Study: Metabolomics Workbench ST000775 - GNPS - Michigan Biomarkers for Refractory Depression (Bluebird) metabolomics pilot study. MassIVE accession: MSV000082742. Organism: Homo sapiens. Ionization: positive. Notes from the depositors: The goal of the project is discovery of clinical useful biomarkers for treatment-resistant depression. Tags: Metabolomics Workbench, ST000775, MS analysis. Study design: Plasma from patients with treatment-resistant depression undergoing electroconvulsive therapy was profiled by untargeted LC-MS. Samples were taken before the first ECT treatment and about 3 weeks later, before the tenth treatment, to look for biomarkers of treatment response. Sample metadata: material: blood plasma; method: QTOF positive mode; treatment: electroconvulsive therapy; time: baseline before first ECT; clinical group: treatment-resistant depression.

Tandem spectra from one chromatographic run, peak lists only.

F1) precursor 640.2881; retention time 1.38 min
640.296	999
542.319	485
558.298	401
537.192	211
483.252	155
499.219	124
580.281	96
477.176	81
524.242	75
566.320	56
104.108	43
580.326	37
203.006	37
262.083	29
537.226	29
578.214	27
502.375	25
184.071	23
623.487	19
587.438	18
580.208	18
473.317	16
337.279	14
581.305	13
566.876	13
282.221	13
477.248	12
196.032	10

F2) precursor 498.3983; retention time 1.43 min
184.073	999
498.396	732
185.077	481
186.078	404
481.374	368
480.331	89
372.970	55
399.251	53
125.002	52
89.061	47
327.201	46
133.085	45
86.098	42
177.114	38
463.370	35
87.101	20

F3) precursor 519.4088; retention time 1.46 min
460.250	999
314.277	391
146.981	329
519.405	186
459.249	185
501.396	149
184.074	78
313.272	76
496.342	69
399.169	52
403.355	41
517.676	41
483.377	34
399.192	33
336.255	33
465.381	33
86.098	33
147.983	32
496.318	29
313.291	29
483.241	24
217.025	22
461.170	21

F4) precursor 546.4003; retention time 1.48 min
184.074	999
529.370	766
291.232	152
403.232	151
528.343	98
133.086	82
247.206	76
177.112	50
335.257	42
165.091	40
89.061	39
125.000	39
209.118	33
121.066	33
449.399	26
86.098	24

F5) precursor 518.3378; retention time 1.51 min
459.248	999
313.274	403
146.982	256
86.098	27
516.662	22
257.249	21

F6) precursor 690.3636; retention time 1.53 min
630.190	999
496.341	726
184.074	264
690.370	169
571.177	27
478.331	27
557.171	21

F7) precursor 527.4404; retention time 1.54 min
527.439	999
59.063	320
327.205	42
510.414	38
328.209	37
467.207	16
217.023	14
510.376	11
509.394	11
89.062	9
333.152	9
219.166	7

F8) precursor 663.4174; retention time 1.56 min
195.036	999
469.324	284
603.288	200
551.326	162
217.017	140
518.341	70
607.400	70
439.202	69
116.967	68
601.362	61
603.356	58
519.312	54
469.352	54
184.073	46
603.403	46
603.378	43
607.357	41
497.356	39
495.253	39
495.278	37
559.293	33
603.340	29
104.110	28
618.182	26

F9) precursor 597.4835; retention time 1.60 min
498.347	999
535.292	902
597.477	510
497.343	314
496.341	176
479.261	165
518.323	151
184.072	128
104.108	116
59.062	86
534.296	68
476.217	67
420.179	67
185.075	66
480.334	62
431.180	56
567.297	53
537.291	48
162.942	47
478.261	43
496.800	42
195.035	38
479.289	33
517.338	32
513.199	32
478.245	32
419.184	29
403.192	28

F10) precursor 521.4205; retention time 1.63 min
184.074	999
521.419	741
462.257	733
503.340	470
503.407	327
185.074	321
104.107	263
461.288	193
519.700	137
86.098	132
503.323	115
105.112	114
391.362	110
195.036	102
124.996	101
461.257	92
315.274	76
327.264	62
485.407	57
462.288	55
217.169	51
166.067	44
263.264	42
111.043	41
60.084	40
233.012	39
83.085	39

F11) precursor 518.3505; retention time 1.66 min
459.248	999
104.108	122
313.275	103
146.982	59
415.224	21

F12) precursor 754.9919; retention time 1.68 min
518.320	999
496.340	822
754.987	257
459.251	250
184.073	85
104.107	83
561.427	70
478.328	61
561.404	27
519.311	27
599.444	24

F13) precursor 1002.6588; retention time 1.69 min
1002.660	999
991.665	203
616.182	183
534.293	130
496.341	108
991.700	97
518.325	70
674.223	57
184.074	28
518.304	23
534.326	17
496.365	16
459.260	16
808.169	15
999.456	15
478.342	14
104.108	13
522.344	12
475.221	12
809.181	10
614.149	8
497.344	8
711.385	7
999.387	6
944.412	6
754.973	6
519.324	6
910.556	6

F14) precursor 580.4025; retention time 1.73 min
522.356	999
184.074	227
504.347	59
104.108	20

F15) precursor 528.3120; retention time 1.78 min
469.288	999
387.290	496
510.298	315
104.108	250
339.291	182
511.405	157
478.330	122
504.355	96
498.781	89
313.274	69
59.063	64
425.266	60
345.300	59
457.194	46
161.019	45
162.946	44
313.250	41
329.209	35
475.214	35
431.195	33
493.377	32
475.382	29
321.210	29
240.098	28
328.206	27
86.097	27
493.399	26
419.193	25

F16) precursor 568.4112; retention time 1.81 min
510.358	999
184.074	488
568.410	182
509.268	77
492.353	22
492.330	21
509.165	21

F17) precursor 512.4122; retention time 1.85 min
512.412	999
495.399	877
184.074	830
185.076	339
186.079	276
477.396	244
459.384	192
441.372	147
327.201	110
133.086	79
494.357	55
177.116	54
494.337	43
124.998	42
417.376	42
89.060	40
431.382	31
86.097	29
317.242	29
431.410	26
104.108	25
257.238	24
480.347	24
393.376	24
213.222	24
307.279	19

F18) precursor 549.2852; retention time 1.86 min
549.289	999
59.063	128
184.073	77
490.244	40
355.280	27
195.036	26
489.236	23
493.225	17
547.540	15
435.169	14
185.077	13
229.002	13
547.608	9
162.951	9
237.079	7
183.041	6
489.312	6

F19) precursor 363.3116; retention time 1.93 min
303.218	999
363.309	372
346.023	147
321.227	134
304.221	121
251.050	87
195.034	75
328.267	50
242.987	44
286.227	36
195.122	30
116.967	28
301.203	28
284.009	27
346.292	26
59.063	24
305.208	24
258.042	24
302.026	24
242.955	21
328.307	21

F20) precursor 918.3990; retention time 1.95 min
918.399	999
638.159	711
656.169	203
594.170	98
521.140	51

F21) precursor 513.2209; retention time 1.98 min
457.152	999
513.222	663
232.983	88
184.072	70
319.195	69
495.349	63
186.078	58
185.075	49
478.396	37
393.177	28
104.107	25
250.991	25
187.080	23

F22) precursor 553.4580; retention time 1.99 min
553.463	999
59.064	316
493.170	99
436.174	93
510.262	81
371.109	69
493.350	60
451.180	57
359.225	51
184.073	40
493.330	40
195.039	37
359.149	34
253.071	28
536.427	21
515.768	20
500.410	20
323.173	16
217.027	13
153.084	11

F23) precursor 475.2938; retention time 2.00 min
433.156	999
363.175	607
475.296	488
376.261	457
377.091	366
195.037	247
307.106	207
419.236	193
355.235	178
321.036	169
195.055	132
335.184	130
319.189	126
377.119	92
415.152	48

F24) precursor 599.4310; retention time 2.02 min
319.197	999
599.438	586
59.062	143
337.199	115
526.293	111
219.174	71
364.192	59
512.351	57
470.237	50
492.356	47
470.217	35
435.241	34
539.352	31
512.362	31
512.384	31
179.108	30
184.072	30
163.116	27
512.374	25
195.034	24
511.372	22
581.408	20

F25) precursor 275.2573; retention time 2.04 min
217.015	999
256.977	512
256.962	480
275.257	454
154.979	372
113.950	277
258.168	256
107.065	206
112.985	170
71.089	151
57.074	151
154.987	99
104.105	81
98.974	79
131.963	46
89.057	38

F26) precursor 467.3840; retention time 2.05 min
467.386	999
404.360	777
59.063	361
432.354	263
450.356	218
414.348	91
279.234	86
414.332	77
280.252	57
320.268	49
231.123	42
95.083	40
280.234	34
450.393	29
432.384	29
189.164	28
396.352	27
386.346	27
354.313	26
195.035	19
82.074	19
292.225	18
67.057	17

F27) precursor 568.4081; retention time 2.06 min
510.357	999
184.074	148
568.412	121
492.345	75
104.108	31

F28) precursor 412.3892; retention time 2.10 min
232.982	999
293.005	900
218.020	856
100.113	825
217.018	674
59.063	629
352.046	303
311.021	256
395.226	247
149.023	202
250.986	197
292.023	184
377.314	97
352.027	93
109.103	91
150.020	81
395.399	74
60.068	64
148.890	56
146.871	50
88.077	47
87.043	35
195.033	35
83.082	34
151.073	31
352.163	23
294.010	21

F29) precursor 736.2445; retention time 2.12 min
618.183	999
617.182	326
676.231	225
616.181	218
736.242	58
676.139	55
676.094	35
632.175	27
638.154	22
676.270	22

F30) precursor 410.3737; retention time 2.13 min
410.374	999
59.063	547
149.024	430
393.230	167
393.326	58
279.163	52
167.037	45
261.165	29
261.146	29
113.130	29
115.076	27
71.088	25
375.247	18
197.127	13

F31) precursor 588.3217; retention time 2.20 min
588.321	999
433.154	367
100.113	156
377.092	54
244.996	14
489.219	13
83.087	12
321.028	10
532.251	8
586.435	7

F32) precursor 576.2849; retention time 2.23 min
576.283	999
433.155	361
88.077	122
377.091	88
489.217	23
321.029	21
244.996	14
520.217	8

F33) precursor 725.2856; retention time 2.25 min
237.085	999
195.035	409
665.135	103
665.167	93
531.321	90
487.277	88
469.051	78
667.165	72
116.969	69
561.238	47
531.358	46
705.252	42
667.242	41
665.296	41
665.362	41
665.416	41
153.002	40
596.901	39
531.270	37
665.182	31
546.383	28
531.405	28
237.144	25

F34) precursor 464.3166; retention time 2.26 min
464.310	999
292.301	263
310.312	153
446.306	103
171.137	90
401.339	73
447.337	50
429.323	38
390.275	27
345.223	26
429.365	25
383.333	24
281.051	22
411.328	18
447.119	15
429.341	15
390.301	14
344.144	14
447.151	12
404.238	12
345.213	11
356.085	10
447.317	9
177.120	8
302.222	8
223.066	7
155.011	6
383.358	6

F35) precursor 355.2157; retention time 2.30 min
295.195	999
313.205	174
355.215	128

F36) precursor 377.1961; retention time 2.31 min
377.199	999
256.965	396
317.183	284
295.198	248
98.976	30
195.033	26
321.025	25
174.139	25
274.974	23
241.069	22
196.931	20
304.911	16
299.186	16
294.951	16
120.968	15
98.985	14
57.073	11
196.922	10
321.043	8
317.029	8

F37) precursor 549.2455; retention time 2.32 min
489.224	999
232.984	335
293.003	124
549.243	69
507.235	63
250.997	62
489.322	50
311.016	36
532.282	33
355.286	33
321.030	30
489.300	24
146.871	23

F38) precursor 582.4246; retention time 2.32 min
524.370	999
184.074	317
582.422	150
565.402	49
547.451	35
529.422	25
199.167	23
565.469	23
547.416	22

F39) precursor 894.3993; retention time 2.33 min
894.401	999
638.158	815
656.165	231
594.171	141
521.140	64

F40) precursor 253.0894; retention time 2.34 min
195.037	999
116.968	640
59.063	369
253.093	99
134.979	67
114.954	30
88.939	27
152.988	23

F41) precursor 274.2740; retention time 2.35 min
274.272	999
201.185	73
239.158	60
172.865	51
257.261	41
72.056	22
257.092	21

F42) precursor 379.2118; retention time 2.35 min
249.056	999
149.024	866
217.017	676
319.187	534
280.097	457
319.219	325
214.952	305
258.962	293
379.216	253
257.971	250
257.012	208
57.074	177
305.122	136
295.192	134
149.039	127
297.207	90
256.960	83
232.995	60
101.060	52
165.066	50
337.215	48
113.137	28

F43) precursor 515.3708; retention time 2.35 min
515.373	999
265.178	283
247.171	231
273.183	206
411.158	121
217.019	116
291.190	109
321.237	89
462.409	64
453.218	53
263.162	40
237.090	23
498.464	22
457.335	21
453.197	21
199.169	21
429.182	21
175.131	13
59.066	11
411.185	10
247.150	8

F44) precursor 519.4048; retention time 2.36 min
519.405	999
459.198	301
295.198	116
460.257	115
377.097	91
301.217	82
501.396	78
239.160	78
434.159	73
295.215	71
195.037	59
355.223	57
460.203	40
437.192	39
378.090	36
377.207	36
484.406	31
228.135	28
378.121	27
314.279	25
171.104	24
502.243	21
197.170	20
434.146	19
371.361	18
238.147	14
237.139	14
59.061	11

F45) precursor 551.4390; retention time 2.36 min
551.439	999
295.194	723
184.073	282
313.199	140
533.375	127
491.262	123
185.080	122
313.217	114
59.065	102
478.190	94
495.271	55
491.223	55
232.984	42
491.208	41
431.265	38
195.039	34
125.006	28
487.307	27
357.190	23
431.132	19
100.112	19
295.224	16

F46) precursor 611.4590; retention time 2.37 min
524.370	999
295.196	590
594.480	501
576.470	447
551.447	262
551.422	243
558.459	190
184.075	152
611.458	115
506.361	106
313.227	105
491.234	100
551.235	92
280.231	79
558.497	74
355.225	74
279.240	70
490.214	57
417.167	48
313.206	47
569.445	47
133.098	45
355.208	33
277.218	33
104.107	32
404.371	32
403.362	32
491.260	22

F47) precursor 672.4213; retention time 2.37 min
672.418	999
489.356	195
613.351	172
614.184	115
465.238	102
568.327	65
655.509	59
617.194	54
655.490	46
558.165	40
613.323	39
195.036	39
619.167	32
552.439	30
613.395	30
617.471	28
489.383	26
133.088	25
614.209	25
555.181	24
184.074	23
295.196	21
483.368	19
612.446	17
612.188	17
296.199	16
177.113	16
355.223	15

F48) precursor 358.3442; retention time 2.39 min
341.095	999
59.064	669
358.346	523
256.968	102
152.063	66
274.971	62
165.070	41
323.269	29
91.056	26
228.098	24

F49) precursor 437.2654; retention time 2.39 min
377.195	999
437.261	488
295.195	359
256.965	315
59.062	218
355.223	124
256.993	106
316.978	98
295.174	94
419.347	90
377.234	82
313.012	78
395.201	66
395.221	66
59.074	59
292.982	56
150.029	40
149.021	27
395.190	22

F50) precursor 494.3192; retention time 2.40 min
195.036	999
494.314	147
116.970	126
459.387	115
477.403	85
477.373	53
453.190	42
125.001	27
251.218	23
441.368	21

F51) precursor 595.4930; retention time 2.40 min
577.482	999
595.490	715
559.471	559
401.198	554
560.468	428
435.345	188
535.194	145
391.363	136
578.502	125
405.374	121
523.445	95
279.232	95
185.118	91
393.371	87
59.062	80
449.352	64
195.034	60
515.395	39
315.240	39
169.125	36
421.378	36
401.315	35
593.541	34
259.208	34
557.694	33
546.334	33
537.360	32
123.122	31
